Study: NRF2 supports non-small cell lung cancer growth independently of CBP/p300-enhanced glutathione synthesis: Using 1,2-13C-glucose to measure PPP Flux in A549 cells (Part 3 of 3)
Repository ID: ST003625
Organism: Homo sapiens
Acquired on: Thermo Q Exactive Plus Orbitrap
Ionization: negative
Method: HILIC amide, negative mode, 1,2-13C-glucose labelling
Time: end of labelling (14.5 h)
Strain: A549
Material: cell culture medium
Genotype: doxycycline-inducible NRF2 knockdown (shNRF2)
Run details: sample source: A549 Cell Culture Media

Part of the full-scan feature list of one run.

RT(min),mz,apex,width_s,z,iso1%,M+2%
0.13,157.051,4.7e5,1,-,-,-
0.13,122.035,4.1e5,1,-,-,-
0.13,128.011,3.2e5,1,-,-,-
0.13,171.066,9.5e4,2,-,-,-
0.14,115.920,1.2e6,1,1,7,-
0.14,130.991,1.2e6,1,-,-,-
0.14,85.998,7.7e5,1,-,-,-
0.14,123.901,6.6e5,1,-,-,-
0.14,121.028,6.6e5,1,-,-,-
0.14,146.907,2.6e5,1,-,-,-
0.14,116.920,1.3e5,1,-,-,-
0.14,159.938,1.2e6,2,1,10,-
0.14,100.932,7.4e5,2,-,-,-
0.14,337.906,6.4e5,2,-,-,-
0.14,156.944,4.9e5,2,-,-,-
0.14,216.853,3.7e5,2,-,-,-
0.14,99.924,3.2e5,2,-,-,-
0.14,339.904,3.0e5,2,-,-,-
0.14,75.007,1.5e5,1,-,-,-
0.14,213.055,1.3e5,1,-,-,-
0.14,112.998,1.2e5,2,-,-,-
0.14,258.864,1.2e5,1,-,-,-
0.14,114.948,1.2e5,2,-,-,-
0.14,112.014,1.0e5,2,-,-,-
0.14,143.990,8.5e4,3,-,-,-
0.15,169.876,3.3e5,2,-,-,-
0.15,294.831,2.4e5,1,-,-,-
0.15,232.974,2.3e5,2,-,-,-
0.15,176.842,2.3e5,3,-,-,-
0.15,248.848,2.2e5,2,-,-,-
0.15,144.922,2.0e5,2,-,-,-
0.15,190.883,1.5e5,2,-,-,-
0.15,348.898,1.2e5,1,-,-,-
0.15,180.839,1.2e5,3,-,-,-
0.15,60.019,1.1e5,1,-,-,-
0.15,217.853,8.9e4,2,-,-,-
0.15,116.968,8.2e4,3,-,-,-
0.15,65.013,5.4e5,1,-,-,-
0.15,119.034,5.2e5,1,-,-,-
0.15,392.846,2.5e5,2,-,-,-
0.15,101.932,9.7e4,2,-,-,-
0.15,237.952,9.0e4,2,-,-,-
0.15,348.869,9.0e4,2,-,-,-
0.16,83.024,9.8e5,1,-,-,-
0.16,109.039,7.9e5,1,-,-,-
0.16,91.029,7.6e5,1,-,-,-
0.16,167.877,3.4e5,3,-,-,-
0.16,249.100,2.8e5,3,-,-,-
0.16,178.843,1.7e5,2,-,-,-
0.16,118.917,8.8e4,2,-,-,-
0.16,73.028,6.1e5,4,-,-,-
0.16,139.998,8.6e4,3,-,-,-
0.16,90.008,7.5e5,1,-,-,-
0.16,130.040,5.1e5,2,1,17,-
0.16,117.019,4.1e5,1,-,-,-
0.16,93.008,3.1e5,1,-,-,-
0.16,120.019,1.5e5,3,-,-,-
0.16,196.062,1.4e5,1,-,-,-
0.16,182.046,8.3e4,2,-,-,-
0.17,132.056,9.7e5,1,-,-,-
0.17,133.051,6.2e5,1,1,7,-
0.17,108.019,1.6e5,1,-,-,-
0.17,111.055,1.1e5,3,-,-,-
0.17,238.949,1.0e5,3,-,-,-
0.17,239.105,9.6e4,2,-,-,-
0.17,139.050,9.5e4,3,-,-,-
0.18,94.028,8.6e4,14,-,-,-
0.18,224.093,9.0e4,3,-,-,-
0.18,227.105,8.4e4,2,-,-,-
0.19,124.050,1.2e6,1,-,-,-
0.19,120.055,1.1e6,1,1,6,-
0.19,92.024,1.1e6,1,-,-,-
0.19,131.035,1.1e6,1,-,-,-
0.19,118.040,1.0e6,1,-,-,-
0.19,157.051,9.9e5,1,1,7,-
0.19,133.051,9.5e5,1,-,-,-
0.19,171.067,8.5e5,1,-,-,-
0.19,186.078,7.3e5,1,-,-,-
0.19,105.045,6.7e5,1,-,-,-
0.19,159.067,6.6e5,2,-,-,-
0.19,147.066,6.1e5,1,-,-,-
0.19,68.013,6.0e5,1,-,-,-
0.19,163.062,5.8e5,2,1,11,-
0.19,136.050,5.8e5,2,-,-,-
0.19,97.039,5.7e5,2,-,-,-
0.19,123.055,5.7e5,2,-,-,-
0.19,148.050,5.6e5,2,-,-,-
0.19,110.035,5.4e5,2,-,-,-
0.19,116.024,5.2e5,1,-,-,-
0.19,121.051,5.1e5,2,-,-,-
0.19,101.059,4.9e5,4,-,-,-
0.19,104.024,4.8e5,1,-,-,-
0.19,138.066,4.6e5,1,-,-,-
0.19,122.035,4.3e5,1,-,-,-
0.19,134.035,4.3e5,1,-,-,-
0.19,150.066,4.1e5,1,-,-,-
0.19,172.062,3.9e5,1,-,-,-
0.19,96.055,3.8e5,1,-,-,-
0.19,144.056,3.8e5,1,-,-,-
0.19,90.008,3.6e5,1,-,-,-
0.19,134.071,3.6e5,2,-,-,-
0.19,95.024,3.5e5,2,-,-,-
0.19,82.028,3.5e5,1,-,-,-
0.19,173.082,3.3e5,2,-,-,-
0.19,198.078,3.2e5,2,-,-,-
0.19,117.020,3.0e5,1,-,-,-
0.19,161.082,2.9e5,1,-,-,-
0.19,146.071,2.8e5,2,-,-,-
0.19,107.024,2.6e5,2,-,-,-
0.19,213.089,2.6e5,1,-,-,-
0.19,82.040,2.5e5,2,-,-,-
0.19,162.066,2.5e5,1,-,-,-
0.19,66.008,2.5e5,1,-,-,-
0.19,184.062,2.4e5,1,-,-,-
0.19,200.093,2.4e5,2,-,-,-
0.19,177.077,2.3e5,2,-,-,-
0.19,149.046,2.3e5,2,-,-,-
0.19,185.082,2.3e5,1,-,-,-
0.19,108.055,2.3e5,1,-,-,-
0.19,67.029,2.2e5,1,-,-,-
0.19,121.039,2.2e5,1,-,-,-
0.19,175.062,2.2e5,1,-,-,-
0.19,189.077,2.2e5,1,-,-,-
0.19,107.037,2.2e5,1,-,-,-
0.19,183.067,2.1e5,3,-,-,-
0.19,210.078,2.1e5,1,-,-,-
0.19,178.061,2.1e5,2,-,-,-
0.19,225.089,1.9e5,2,-,-,-
0.19,169.051,1.8e5,1,-,-,-
0.19,142.040,1.7e5,1,-,-,-
0.19,156.056,1.7e5,1,-,-,-
0.19,155.035,1.7e5,1,-,-,-
0.19,174.078,1.7e5,2,-,-,-
0.19,237.089,1.6e5,2,-,-,-
0.19,158.046,1.6e5,1,-,-,-
0.19,65.997,1.6e5,1,-,-,-
0.19,160.062,1.6e5,2,-,-,-
0.19,212.094,1.6e5,2,-,-,-
0.19,205.072,1.6e5,2,-,-,-
0.19,160.051,1.5e5,2,-,-,-
0.19,80.024,1.4e5,2,-,-,-
0.19,135.055,1.4e5,1,-,-,-
0.19,202.073,1.4e5,2,-,-,-
0.19,81.044,1.4e5,2,-,-,-
0.19,187.062,1.4e5,2,-,-,-
0.19,190.073,1.4e5,2,-,-,-
0.19,161.046,1.3e5,3,-,-,-
0.19,135.066,1.2e5,3,-,-,-
0.19,192.077,1.2e5,3,-,-,-
0.19,194.973,1.2e5,2,-,-,-
0.19,119.060,1.1e5,1,-,-,-
0.19,165.077,1.1e5,1,-,-,-
0.19,164.082,1.1e5,3,-,-,-
0.19,164.045,1.0e5,2,-,-,-
0.19,188.093,1.0e5,2,-,-,-
0.19,216.088,9.5e4,2,-,-,-
0.19,211.073,9.4e4,2,-,-,-
0.19,174.066,9.3e4,2,-,-,-
0.19,137.034,9.1e4,9,-,-,-
0.19,180.077,9.1e4,2,-,-,-
0.19,188.057,9.1e4,2,-,-,-
0.19,135.030,9.1e4,3,-,-,-
0.19,193.072,9.0e4,1,-,-,-
0.19,162.077,9.0e4,2,-,-,-
0.19,223.073,9.0e4,2,-,-,-
0.19,123.066,8.7e4,2,-,-,-
0.19,203.093,8.5e4,2,-,-,-
0.19,148.062,8.5e4,2,-,-,-
0.19,214.073,8.4e4,2,-,-,-
0.19,204.088,8.2e4,2,-,-,-
0.20,61.017,1.3e6,2,-,-,-
0.20,135.970,8.1e5,4,-,-,-
0.20,118.926,4.3e5,1,-,-,-
0.20,132.899,1.7e5,2,-,-,-
0.20,126.055,1.2e5,4,-,-,-
0.20,98.023,5.8e5,14,-,-,-
0.20,248.847,3.6e5,3,-,-,-
0.20,132.867,1.6e5,6,-,-,-
0.20,370.916,8.3e4,7,-,-,-
0.21,337.906,7.1e5,4,-,-,-
0.21,383.881,7.0e5,37,-,-,-
0.21,167.877,3.8e5,8,-,-,-
0.21,257.939,2.9e5,4,-,-,-
0.21,85.028,1.9e5,16,-,-,-
0.21,157.086,1.7e5,9,-,-,-
0.21,169.122,1.4e5,4,-,-,-
0.21,134.864,1.1e5,3,-,-,-
0.21,110.023,1.1e5,17,-,-,-
0.21,139.998,9.6e4,3,-,-,-
0.21,111.007,9.0e4,7,-,-,-
0.21,116.968,1.1e5,3,-,-,-
0.21,100.039,8.9e4,12,-,-,-
0.22,112.039,1.4e5,10,-,-,-
0.22,171.873,1.3e5,2,-,-,-
0.22,560.876,1.2e5,6,-,-,-
0.22,115.075,8.2e5,6,1,9,-
0.22,272.883,7.6e5,40,-,-,-
0.22,236.953,6.7e5,41,-,-,-
0.22,85.003,5.3e5,8,-,-,-
0.22,134.046,5.2e5,40,-,-,-
0.22,249.099,5.1e5,3,-,-,-
0.22,118.926,4.6e5,8,-,-,-
0.22,169.876,3.6e5,3,-,-,-
0.22,71.013,1.8e5,9,-,-,-
0.22,302.055,1.4e5,21,-,-,-
0.22,259.936,1.0e5,4,-,-,-
0.22,606.850,1.0e5,3,-,-,-
0.22,113.060,9.4e4,6,-,-,-
0.22,394.844,9.1e4,3,-,-,-
0.22,140.034,9.0e4,4,-,-,-
0.23,130.991,7.9e5,3,-,-,-
0.23,72.008,2.9e5,7,-,-,-
0.23,86.023,2.3e5,12,-,-,-
0.23,192.883,1.6e5,6,-,-,-
0.23,128.034,1.2e5,7,-,-,-
0.23,99.044,8.4e4,13,-,-,-
0.23,87.044,8.2e5,14,1,7,-
0.23,471.943,1.1e5,6,-,-,-
0.23,117.054,9.1e4,6,-,-,-
0.23,248.998,9.0e4,3,-,-,-
0.23,190.883,1.7e5,11,-,-,-
0.24,114.018,1.2e5,9,-,-,-
0.24,153.029,9.5e4,7,-,-,-
0.24,249.001,8.9e4,4,-,-,-
0.24,248.846,4.6e5,4,-,-,-
0.24,116.923,8.3e4,6,-,-,-
0.25,99.924,1.9e5,12,-,-,-
0.25,87.019,1.3e5,5,-,-,-
0.25,116.886,1.1e5,5,-,-,-
0.25,281.983,1.0e5,14,-,-,-
0.25,127.039,9.8e4,9,-,-,-
0.25,124.990,9.7e4,11,-,-,-
0.26,121.943,9.8e4,5,-,-,-
0.26,109.039,2.6e5,1,-,-,-
0.26,118.040,8.8e4,2,-,-,-
0.27,100.003,1.2e5,7,-,-,-
0.27,237.952,8.9e4,4,-,-,-
0.27,96.008,2.0e5,17,-,-,-
0.28,99.019,1.4e5,11,-,-,-
0.28,116.968,9.4e4,3,-,-,-
0.28,113.034,8.2e4,9,-,-,-
0.28,130.991,7.5e5,5,-,-,-
0.28,249.100,4.9e5,4,-,-,-
0.28,330.032,4.5e5,43,1,10,-
0.28,169.876,2.3e5,3,-,-,-
0.28,192.911,1.9e5,40,-,-,-
0.28,278.000,1.7e5,39,-,-,-
0.28,314.930,1.5e5,39,-,-,-
0.28,127.075,1.3e5,9,-,-,-
0.28,125.042,1.1e5,6,-,-,-
0.28,209.934,8.5e4,3,-,-,-
0.29,135.970,1.0e6,12,-,-,-
0.29,156.990,8.3e5,9,-,-,-
0.29,115.002,1.9e5,35,-,-,-
0.29,201.025,1.7e5,14,-,-,-
0.29,248.994,1.4e5,46,-,-,-
0.29,95.951,9.9e4,7,-,-,-
0.29,116.923,8.7e4,3,-,-,-
0.29,135.019,1.8e5,12,-,-,-
0.30,60.001,1.3e5,3,-,-,-
0.31,248.846,4.4e5,4,-,-,-
0.32,350.860,9.2e4,16,-,-,-
0.32,222.968,8.7e4,10,-,-,-
0.32,136.050,8.5e4,3,-,-,-
0.33,115.075,7.2e5,9,-,-,-
0.33,73.028,6.9e5,3,-,-,-
0.33,130.991,6.8e5,2,-,-,-
0.33,121.028,4.0e5,10,-,-,-
0.33,155.107,1.1e5,34,-,-,-
0.33,249.100,4.3e5,3,-,-,-
0.33,60.018,3.0e5,2,-,-,-
0.33,124.050,2.1e5,1,-,-,-
0.33,107.043,1.9e5,2,-,-,-
0.33,131.035,1.8e5,2,-,-,-
0.33,121.051,1.1e5,2,-,-,-
0.33,237.951,9.4e4,3,-,-,-
0.34,60.031,1.1e5,3,-,-,-
0.34,109.039,3.4e5,3,-,-,-
0.34,107.035,2.9e5,1,-,-,-
0.34,145.051,2.2e5,2,-,-,-
0.34,130.040,1.8e5,2,-,-,-
0.34,120.055,1.7e5,2,-,-,-
0.34,118.040,1.3e5,2,-,-,-
0.34,186.077,1.1e5,2,-,-,-
0.34,163.061,9.6e4,2,-,-,-
0.35,169.876,2.0e5,1,-,-,-
0.35,60.019,1.6e5,3,-,-,-
0.36,116.933,1.1e5,1,-,-,-
0.37,73.028,6.4e5,2,-,-,-
0.37,248.846,4.8e5,3,-,-,-
0.37,169.876,2.0e5,2,-,-,-
0.38,130.991,7.7e5,5,-,-,-
0.39,154.993,1.9e5,8,-,-,-
0.39,328.070,9.2e4,36,-,-,-
0.39,116.968,9.1e4,3,-,-,-
0.40,249.100,4.7e5,3,-,-,-
0.40,116.933,1.5e5,8,-,-,-
0.40,135.944,1.4e5,14,-,-,-
0.41,121.028,4.0e5,17,-,-,-
0.41,135.970,9.9e5,10,-,-,-
0.41,172.957,8.6e5,28,-,-,-
0.42,248.846,4.5e5,4,-,-,-
0.44,143.107,4.9e5,31,-,-,-
0.44,143.070,2.1e5,86,-,-,-
0.44,99.924,1.7e5,3,-,-,-
0.44,348.042,8.8e4,7,-,-,-
0.44,250.981,8.2e4,6,-,-,-
0.45,134.893,1.1e6,5,-,-,-
0.45,249.100,4.7e5,3,-,-,-
0.45,130.991,7.0e5,2,-,-,-
0.45,604.851,9.6e4,9,-,-,-
0.46,169.876,1.8e5,3,-,-,-
0.46,232.979,1.4e5,22,-,-,-
0.48,86.023,1.3e5,15,-,-,-
0.48,141.091,9.1e4,21,-,-,-
0.48,63.991,8.9e4,5,-,-,-
0.48,248.847,4.9e5,5,-,-,-
0.48,112.014,1.1e5,4,-,-,-
0.48,116.886,9.3e4,3,-,-,-
0.49,115.075,6.0e5,8,-,-,-
0.50,178.842,8.5e4,4,-,-,-
0.50,112.954,9.8e4,15,-,-,-
0.50,95.980,8.4e4,3,-,-,-
0.51,134.894,8.6e5,2,-,-,-
0.51,169.876,1.8e5,1,-,-,-
0.51,188.971,1.1e5,25,-,-,-
0.52,116.923,8.6e4,6,-,-,-
0.53,106.040,1.0e6,2,-,-,-
0.53,124.050,1.1e5,2,-,-,-
0.53,157.050,8.4e4,6,-,-,-
0.53,196.994,2.4e5,40,-,-,-
0.53,251.059,1.0e5,2,-,-,-
0.54,249.100,5.1e5,6,-,-,-
0.54,116.968,9.3e4,4,-,-,-
0.54,166.022,1.2e5,24,-,-,-
0.57,134.893,9.9e5,3,-,-,-
0.57,116.886,9.8e4,3,-,-,-
0.58,116.933,1.4e5,4,-,-,-
0.58,187.046,8.4e4,25,-,-,-
0.58,116.971,8.5e4,3,-,-,-
0.59,116.923,8.4e4,5,-,-,-
0.60,132.922,1.8e5,24,-,-,-
0.60,173.957,9.7e4,25,-,-,-
0.60,106.040,6.6e5,1,-,-,-
0.61,134.893,1.0e6,3,-,-,-
0.61,169.876,2.1e5,9,-,-,-
0.61,223.019,1.3e5,11,-,-,-
0.61,460.104,8.3e4,3,-,-,-
0.62,119.016,1.2e6,114,-,-,-
0.62,135.970,9.8e5,3,-,-,-
0.62,69.008,6.6e5,15,-,-,-
0.62,248.846,4.9e5,7,-,-,-
0.62,94.979,4.7e5,29,-,-,-
0.62,137.939,8.6e4,5,-,-,-
0.64,134.893,1.1e6,7,-,-,-
0.64,249.100,5.0e5,6,-,-,-
0.64,305.082,4.2e5,3,1,22,-
0.64,116.968,9.2e4,3,-,-,-
0.65,109.039,4.4e5,1,-,-,-
0.65,83.024,4.1e5,10,-,-,-
0.65,107.035,4.1e5,1,-,-,-
0.65,145.051,2.7e5,1,-,-,-
0.65,130.040,2.6e5,2,-,-,-
0.65,124.050,2.3e5,1,-,-,-
0.65,118.040,2.1e5,1,-,-,-
0.65,105.045,2.0e5,1,-,-,-
0.65,157.050,2.0e5,1,-,-,-
0.65,149.993,2.0e5,37,-,-,-
0.65,159.066,1.9e5,1,-,-,-
0.65,171.066,1.8e5,1,-,-,-
0.65,120.056,1.8e5,1,-,-,-
0.65,173.003,1.5e5,24,-,-,-
0.65,136.050,9.5e4,2,-,-,-
0.66,116.933,1.3e5,2,-,-,-
0.66,130.956,8.5e4,19,-,-,-
0.67,398.123,8.5e4,14,-,-,-
0.68,273.883,1.5e5,38,-,-,-
0.68,172.957,7.7e5,18,-,-,-
0.68,99.924,1.5e5,9,-,-,-
0.68,156.990,8.3e5,104,-,-,-
0.68,140.985,4.2e5,32,-,-,-
0.68,142.019,3.0e5,50,-,-,-
0.68,210.931,2.6e5,40,-,-,-
0.68,248.952,1.6e5,31,-,-,-
0.69,135.970,1.1e6,5,-,-,-
0.69,235.953,9.6e5,40,-,-,-
0.69,127.000,9.0e5,25,-,-,-
0.69,248.986,7.9e5,145,-,-,-
0.69,130.991,7.4e5,23,-,-,-
0.69,208.934,6.6e5,40,-,-,-
0.69,195.905,5.7e5,41,-,-,-
0.69,118.926,4.0e5,27,-,-,-
0.69,313.931,3.3e5,39,-,-,-
0.69,62.243,3.0e5,37,-,-,-
0.69,169.876,2.2e5,2,-,-,-
0.69,165.018,1.1e6,40,-,-,-
0.69,286.912,1.7e5,11,-,-,-
0.69,196.902,1.5e5,31,-,-,-
0.69,287.984,1.1e5,13,-,-,-
0.70,249.100,4.6e5,6,-,-,-
